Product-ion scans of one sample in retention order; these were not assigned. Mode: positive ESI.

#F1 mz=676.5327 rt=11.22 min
676.534 100
420.285 50
612.533 31
613.535 25
356.281 22
421.288 14
674.544 13
673.538 7
266.155 6
422.284 5
148.048 4
357.284 4
614.537 4
616.519 4
606.547 3
218.135 2
358.285 2
385.334 2

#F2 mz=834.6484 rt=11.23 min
834.649 100
831.601 1
831.641 1
832.588 1
831.122 1
563.451 1
496.322 1

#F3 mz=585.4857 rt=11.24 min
585.485 100
329.235 17
331.251 13
583.468 13
282.265 4
327.217 4
582.476 3
332.253 3
330.240 2
147.091 2
173.110 2
267.198 2
326.230 2
199.128 2
121.072 2
157.079 1
187.123 1
133.074 1

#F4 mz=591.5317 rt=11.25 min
591.532 100
335.282 24
337.260 6
588.503 6
336.286 5
589.483 5
335.187 3
332.254 2
337.203 1
310.299 1
336.248 1
331.248 1
589.388 1
338.259 1
253.182 1
107.055 1
290.235 1
333.260 1

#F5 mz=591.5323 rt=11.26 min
591.531 100
335.281 30
336.284 7
337.261 6
588.503 5
335.187 4
589.487 3
337.204 2
332.251 2
253.181 1
331.251 1
336.190 1
105.038 1
197.114 1
310.298 1
147.091 1

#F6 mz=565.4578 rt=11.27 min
565.457 100
563.443 34
309.206 21
264.218 13
264.250 7
307.193 6
309.278 5
310.213 4
563.513 3
311.221 2
109.070 2
95.052 2
105.040 2
265.221 2
282.267 2
161.111 2
133.076 2
135.090 2

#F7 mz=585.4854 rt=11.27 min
585.484 100
583.469 28
331.250 20
329.236 11
282.265 6
327.220 5
582.478 4
147.091 4
335.242 3
121.073 3
173.110 3
269.204 3
211.127 3
133.074 3
299.296 3
330.235 3
161.108 2
213.144 2

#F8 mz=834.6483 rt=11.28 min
834.649 100
831.619 6
831.117 2
832.623 2
563.459 1
226.934 1
832.680 1
832.104 1
210.166 1
814.604 1
557.250 1
224.182 1
561.164 1
577.397 1
830.698 1
404.348 1
211.164 1
496.320 1

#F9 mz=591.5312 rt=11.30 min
591.531 100
335.282 25
335.184 12
588.511 11
589.481 9
337.262 9
336.282 6
335.239 5
332.254 4
336.199 3
337.199 2
333.256 2
290.240 2
133.074 2
338.270 2
253.177 2
310.300 2
331.244 2

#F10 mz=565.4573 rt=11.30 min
565.457 100
563.442 29
309.205 19
307.190 7
264.254 7
310.209 4
264.216 4
309.278 3
109.070 2
121.071 2
133.074 2
308.190 2
282.266 2
93.038 2
119.056 2
107.056 2
265.258 2
147.092 1

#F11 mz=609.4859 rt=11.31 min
325.202 100
609.487 75
326.207 20
353.238 17
607.472 15
327.214 11
564.570 6
606.519 6
545.484 6
546.492 6
95.054 6
296.313 6
303.218 5
323.188 5
606.459 5
354.246 5
607.311 4
607.561 4

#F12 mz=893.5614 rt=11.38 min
539.240 100
540.240 33
893.562 29
615.258 21
616.261 8
541.244 7
614.258 4
583.239 3

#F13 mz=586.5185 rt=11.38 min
583.471 100
584.475 58
327.219 15
331.250 14
159.092 12
329.235 12
121.072 11
147.090 10
227.161 9
285.206 9
133.073 8
267.199 8
211.126 8
185.109 7
119.058 7
583.408 6
201.141 6
328.220 6

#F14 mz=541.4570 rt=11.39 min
541.457 100
285.205 16
283.264 7
286.210 7
81.036 6
267.199 6
264.257 6
159.090 6
211.125 5
539.308 4
539.440 4
171.093 4
147.092 4
268.199 4
538.468 4
145.075 4
235.118 4
165.066 4

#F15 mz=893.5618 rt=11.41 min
539.240 100
540.243 37
893.564 30
615.256 20
616.261 7
541.248 5
583.231 3
614.250 3

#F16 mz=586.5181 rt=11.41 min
583.469 100
584.477 63
327.217 29
269.208 20
332.283 19
159.091 16
213.142 13
161.106 11
329.232 9
147.089 9
525.284 8
329.206 8
105.040 8
335.276 8
270.215 7
121.081 7
299.295 6
133.072 6

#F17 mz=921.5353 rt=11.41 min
625.224 100
621.272 52
626.226 46
622.271 45
643.231 44
627.222 39
639.281 37
919.685 35
640.287 29
918.587 25
644.234 22
917.590 18
645.232 17
900.580 17
919.586 16
903.525 15
628.223 14
623.258 14

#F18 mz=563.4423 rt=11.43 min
563.442 100
560.521 11
264.219 9
309.205 8
145.076 5
133.073 5
309.277 4
159.093 3
119.057 3
520.468 3
561.489 3
307.194 3
561.531 3
211.130 2
169.076 2
157.077 2
199.126 2
131.059 2

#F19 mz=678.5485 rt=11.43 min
678.549 100
422.301 33
614.549 26
615.553 14
358.299 13
423.303 9
676.534 9
359.303 4
331.252 3
420.286 3
616.553 2
424.302 2
612.531 2
675.590 2
136.046 2
360.310 2
356.281 1
220.148 1

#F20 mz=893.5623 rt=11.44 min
539.241 100
540.242 42
893.560 30
615.258 23
616.259 8
541.244 5
583.231 3
614.252 3

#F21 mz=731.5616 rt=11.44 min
349.188 100
731.561 92
350.191 18
428.366 12
729.596 6
74.061 5
728.592 5
400.319 4
429.373 4
383.356 3
351.197 3
479.355 3
336.314 2
135.089 2

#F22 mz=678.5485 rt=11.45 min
678.548 100
422.300 32
614.549 26
358.299 12
615.552 12
423.304 10
359.304 3
424.300 2
676.534 2
616.555 2
360.313 2
136.047 1
150.064 1
220.149 1
663.524 1
612.532 1
331.252 1

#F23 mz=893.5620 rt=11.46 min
539.240 100
540.243 38
893.560 28
615.258 22
616.262 9
541.246 7
583.231 4
614.252 3
617.263 2

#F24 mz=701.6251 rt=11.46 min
336.315 100
400.317 81
108.017 30
337.319 28
401.320 21
382.306 8
402.318 6
338.322 4
383.309 3
656.572 2

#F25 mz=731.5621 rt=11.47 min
731.562 100
349.189 88
350.193 20
729.601 11
428.365 10
400.318 8
728.594 5
336.316 5
429.373 5
74.059 5
381.343 3
351.193 2
383.361 2

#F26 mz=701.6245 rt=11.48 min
336.315 100
400.316 65
108.017 27
337.319 23
401.320 19
382.306 8
402.317 4
383.308 2
293.269 2
318.305 2
338.322 2

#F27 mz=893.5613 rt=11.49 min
539.240 100
540.243 39
893.561 32
615.258 24
616.260 8
541.245 7
614.252 3
583.233 3

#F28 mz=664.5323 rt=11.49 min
664.532 100
600.532 35
408.284 31
601.534 14
344.283 14
409.289 7
345.286 4
346.296 4
136.046 3
602.541 3
410.287 2
662.511 2
363.277 2
661.548 1
407.282 1
362.291 1
393.259 1
347.306 1

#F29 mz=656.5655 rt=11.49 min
336.316 100
400.317 27
337.318 26
108.018 25
401.320 7
654.555 6
382.307 5
653.547 4
338.322 4
318.301 3
402.318 2
289.162 2

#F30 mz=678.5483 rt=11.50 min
678.548 100
422.300 39
614.548 32
358.298 16
615.552 14
423.303 11
359.302 4
424.300 3
616.555 3
360.313 3
136.046 2
150.064 2
220.149 1
663.526 1

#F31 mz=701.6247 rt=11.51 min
336.315 100
400.317 69
108.017 27
337.319 23
401.320 19
382.306 7
402.317 5
338.322 3
383.310 2

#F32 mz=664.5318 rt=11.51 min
664.532 100
600.532 38
408.283 35
601.536 18
344.282 14
409.286 10
345.286 5
136.046 4
602.541 3
410.281 3
346.296 2
662.531 1
649.502 1
363.275 1
347.301 1
362.298 1

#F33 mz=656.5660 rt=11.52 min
336.316 100
400.316 27
337.319 24
108.017 24
401.321 8
654.553 6
382.304 4
653.549 4
318.306 3
289.164 2
338.324 2
402.322 2

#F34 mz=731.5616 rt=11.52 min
731.561 100
349.188 96
428.368 19
350.194 18
400.315 16
74.061 14
336.313 13
729.603 10
429.371 7
665.517 5
728.596 5
383.360 4
359.284 4
108.017 3
337.315 3
382.346 3
351.194 2
401.317 2

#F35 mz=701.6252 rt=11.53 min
336.316 100
400.316 71
337.319 28
108.018 26
401.319 17
382.306 7
402.317 5
338.323 3

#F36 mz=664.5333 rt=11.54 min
664.532 100
408.284 35
600.533 33
601.536 15
344.282 14
409.287 10
345.286 4
602.538 3
410.287 3
136.046 3
346.298 2
123.037 1
649.507 1
347.299 1
661.544 1
662.534 1
362.294 1
206.130 1

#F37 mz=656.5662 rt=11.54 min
336.315 100
400.316 29
337.320 23
108.017 22
654.560 8
382.306 6
653.550 5
289.164 5
401.322 4
402.315 3
318.304 3
338.320 2
109.018 2
654.493 2

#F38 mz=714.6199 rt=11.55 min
428.369 100
697.580 53
336.318 38
400.317 37
429.371 35
698.578 30
712.559 29
711.580 25
147.089 20
369.343 18
712.637 18
110.074 16
184.049 16
109.071 15
322.294 15
84.996 15
369.290 15
149.107 13

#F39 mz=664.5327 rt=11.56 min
664.533 100
408.284 39
600.532 36
601.537 17
344.283 16
409.287 10
345.284 5
136.047 4
346.296 4
602.540 3
410.285 3
661.545 1
649.514 1
362.295 1
662.523 1
411.283 1
393.257 1
248.184 1

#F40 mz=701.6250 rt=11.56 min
336.315 100
400.317 65
108.017 29
337.319 25
401.319 15
382.305 6
402.317 4
338.321 2
293.269 2
699.544 2
318.304 2

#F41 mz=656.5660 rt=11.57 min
336.316 100
400.317 21
108.018 18
337.318 18
654.560 14
653.553 11
401.322 5
382.308 5
656.564 4
338.320 4
289.165 3
403.304 2

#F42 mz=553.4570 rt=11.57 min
553.457 100
550.626 52
551.631 27
296.318 9
269.174 7
193.063 2
177.064 2
297.320 2
300.313 2
551.263 2
551.343 2
277.123 2
298.336 2
95.052 2
169.076 2
351.170 2
93.037 1
299.331 1

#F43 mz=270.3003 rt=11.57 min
270.300 100
186.200 31
226.234 16
184.181 4
83.050 4
187.203 2
85.068 2
268.249 2
254.235 2
230.122 2
109.072 2

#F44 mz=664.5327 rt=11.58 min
664.532 100
408.283 38
600.532 34
344.283 15
601.535 14
409.287 10
345.286 4
346.296 3
602.539 3
661.535 3
662.516 3
136.047 3
410.285 2
362.296 2
406.267 1
123.036 1
598.517 1
603.455 1

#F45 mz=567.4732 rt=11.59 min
567.473 100
565.455 38
264.216 25
565.529 16
311.224 15
309.281 11
564.613 8
520.466 7
312.223 5
310.300 4
265.223 4
565.611 3
564.443 3
165.068 3
147.091 2
564.387 2
123.012 2
179.084 2

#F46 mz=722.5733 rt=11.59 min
722.574 100
658.580 24
438.295 21
659.580 12
374.294 10
439.298 8
719.563 5
685.435 5
375.296 3
720.601 3
720.562 3
440.296 2
463.344 2
464.349 2
307.248 1
152.042 1
104.076 1
660.581 1

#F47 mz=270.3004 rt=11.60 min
270.301 100
186.199 43
226.235 15
187.204 6
268.247 5
227.237 5
100.079 3
204.041 3
254.237 3
230.121 3
201.143 2
185.189 2
229.129 2

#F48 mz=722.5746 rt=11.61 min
722.575 100
438.296 25
658.574 20
374.295 13
659.579 11
439.300 9
660.583 4
375.299 4
719.587 3
440.297 2
720.563 2
720.603 2
685.436 2
463.349 2
152.044 2
587.544 1
642.578 1
686.445 1

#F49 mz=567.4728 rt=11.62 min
567.472 100
565.458 33
264.217 19
565.529 15
311.224 12
309.279 9
564.603 7
564.642 7
309.204 6
265.219 5
520.470 5
284.279 4
310.283 4
565.614 4
282.262 4
565.267 3
267.203 2
312.224 2

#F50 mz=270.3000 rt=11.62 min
270.300 100
186.200 27
226.236 19
187.203 5
184.182 4
268.246 4
107.054 4
254.230 3
227.242 2
134.078 2
189.110 2
133.077 2
83.052 2

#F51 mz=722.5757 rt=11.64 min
722.574 100
438.295 30
658.576 29
374.294 14
659.579 12
439.300 8
375.297 4
660.581 2
440.299 2
685.435 2
376.310 2
152.044 1
307.246 1
587.535 1
719.572 1
642.578 1
720.556 1
463.341 1

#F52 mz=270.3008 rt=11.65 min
270.300 100
186.201 55
226.236 29
187.202 5
83.054 4
227.239 3
268.246 3
254.240 3
230.122 2
212.226 2

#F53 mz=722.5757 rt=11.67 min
722.575 100
438.295 31
658.575 23
374.295 14
659.581 13
439.298 9
375.297 3
660.582 3
376.307 2
719.557 2
720.564 2
440.302 2
152.042 1
307.249 1
587.541 1
166.060 1
501.458 1
685.436 1

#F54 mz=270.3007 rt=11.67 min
270.300 100
186.200 38
226.234 16
102.097 6
83.051 5
187.202 5
184.182 4
230.119 2
254.232 2
268.254 2
171.172 2
69.031 2
93.036 2
128.114 2

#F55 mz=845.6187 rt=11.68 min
845.616 100
279.075 10
842.655 9
843.656 8
785.592 6
297.084 5
207.082 4
673.472 3
733.486 3
786.587 3
734.482 2
235.080 2
224.182 2
709.564 2
730.527 2
261.061 2
710.569 2
233.067 1

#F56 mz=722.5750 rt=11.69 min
722.575 100
438.294 27
658.575 25
374.294 13
659.579 10
439.300 9
375.300 3
660.578 3
440.296 2
685.439 2
307.246 1
719.584 1
720.570 1
152.043 1
376.310 1
587.534 1
104.075 1
642.571 1

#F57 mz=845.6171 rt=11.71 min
845.616 100
843.660 12
279.072 10
842.646 10
785.590 6
297.083 6
673.461 3
786.597 3
207.082 3
224.178 3
841.677 2
733.494 2
781.612 2
843.527 2
409.214 2
787.616 2
842.741 2
535.225 2

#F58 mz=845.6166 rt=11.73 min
845.616 100
279.072 13
297.082 11
842.654 10
785.598 7
786.600 5
673.463 5
733.494 4
843.657 4
280.082 3
734.483 2
224.178 2
841.669 2
207.081 2
718.616 1
235.068 1
561.345 1
177.143 1

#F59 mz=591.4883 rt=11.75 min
591.489 100
335.244 36
320.232 23
363.277 10
588.547 10
335.189 10
338.241 7
336.248 6
589.469 6
133.073 6
337.202 5
356.388 4
290.237 3
307.187 3
257.230 3
308.194 3
95.052 3
364.277 2

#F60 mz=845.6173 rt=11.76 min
845.617 100
279.074 15
297.082 7
842.648 7
785.595 6
843.664 5
235.080 4
786.605 4
280.073 4
207.084 4
843.529 3
733.496 3
673.475 3
561.337 2
261.059 2
734.494 2
564.241 2
843.749 2

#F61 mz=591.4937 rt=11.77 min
591.493 100
335.246 45
320.229 20
363.279 12
336.248 8
588.549 5
335.188 5
338.244 4
589.482 3
589.546 3
310.293 3
321.231 2
364.283 2
290.235 2
589.398 2
335.290 2
292.248 1
546.481 1

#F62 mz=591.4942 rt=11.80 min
591.494 100
335.244 43
336.247 10
363.279 7
335.188 7
320.227 6
588.555 3
321.231 2
337.253 2
589.479 2
336.195 2
364.281 2
589.401 2
589.550 1
338.237 1
107.057 1
307.190 1
349.262 1

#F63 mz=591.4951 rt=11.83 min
591.494 100
335.245 51
336.248 13
588.554 3
320.230 3
363.277 2
335.189 2
337.256 2
364.283 2
589.391 1
589.469 1
589.422 1
290.233 1

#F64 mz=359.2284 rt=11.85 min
359.228 100
357.191 23
107.053 5
209.061 5
161.107 5
301.204 5
122.955 4
163.049 4

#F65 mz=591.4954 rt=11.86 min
591.495 100
335.244 59
336.248 14
588.547 2
337.253 2

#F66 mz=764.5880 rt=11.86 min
764.587 100
480.308 23
700.590 22
416.305 14
701.595 11
481.310 6
482.303 4
702.594 4
761.603 2
642.586 2
417.305 2
184.050 2
658.579 2
762.539 2
419.325 2
643.595 2
358.300 1
703.600 1

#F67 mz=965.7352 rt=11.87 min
965.735 100
894.567 4
540.239 3
309.267 3
310.268 2
539.243 2
616.257 2
735.495 2
895.581 2
621.278 1
643.525 1
893.562 1

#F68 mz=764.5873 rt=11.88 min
764.587 100
700.588 26
480.308 23
416.307 14
701.589 11
417.310 7
481.309 6
642.580 3
658.570 3
761.594 3
702.596 2
482.317 2
418.319 2
643.585 1
749.565 1
762.609 1
483.306 1
358.304 1

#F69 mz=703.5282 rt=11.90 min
335.172 100
703.531 97
336.316 40
400.316 34
336.175 20
337.318 11
701.564 10
700.551 8
401.320 7
382.306 6
161.108 5
444.303 4
319.177 3
321.159 3
383.358 3
642.548 3
381.342 3
108.015 3

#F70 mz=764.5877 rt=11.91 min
764.588 100
700.588 26
480.308 26
416.307 17
701.592 10
481.315 7
417.312 4
702.595 3
642.579 3
418.319 2
761.576 2
482.309 2
184.054 1
658.571 1
762.598 1
359.300 1
349.259 1
419.323 1

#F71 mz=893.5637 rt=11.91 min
539.241 100
893.564 50
615.259 42
540.245 33
613.265 24
612.257 21
616.259 17
614.266 12
891.572 10
571.255 8
541.249 7
583.229 6
570.251 6
569.275 5
849.570 4
847.581 3
889.661 3
527.268 3

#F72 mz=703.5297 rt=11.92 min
336.316 100
703.529 95
335.172 80
400.315 55
337.320 32
336.178 22
401.323 17
701.569 15
701.533 11
382.306 10
700.549 9
592.565 8
642.544 8
321.158 7
359.286 6
701.450 6
450.293 5
572.499 5

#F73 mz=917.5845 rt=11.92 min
917.585 100
639.284 69
621.271 63
309.267 31
622.271 28
640.285 26
579.259 14
899.564 13
900.581 10
310.270 10
638.280 9
591.252 9
914.546 8
915.713 8
915.560 7
580.267 7
551.262 7
885.552 7

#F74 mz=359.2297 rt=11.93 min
359.230 100
357.196 16
299.157 5
217.102 4
301.191 4
191.050 4

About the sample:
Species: Sarcophyton glaucum
MS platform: maXis
This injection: genotype: clade F; material: soft coral tissue, dried; method: C18 reverse phase, ESI positive, maXis; extract: dichloromethane-methanol (1:1); latitude and longitude as deposited: 7.27 N, 134.53 E
Dataset: Sarcophyton coral samples from Palau
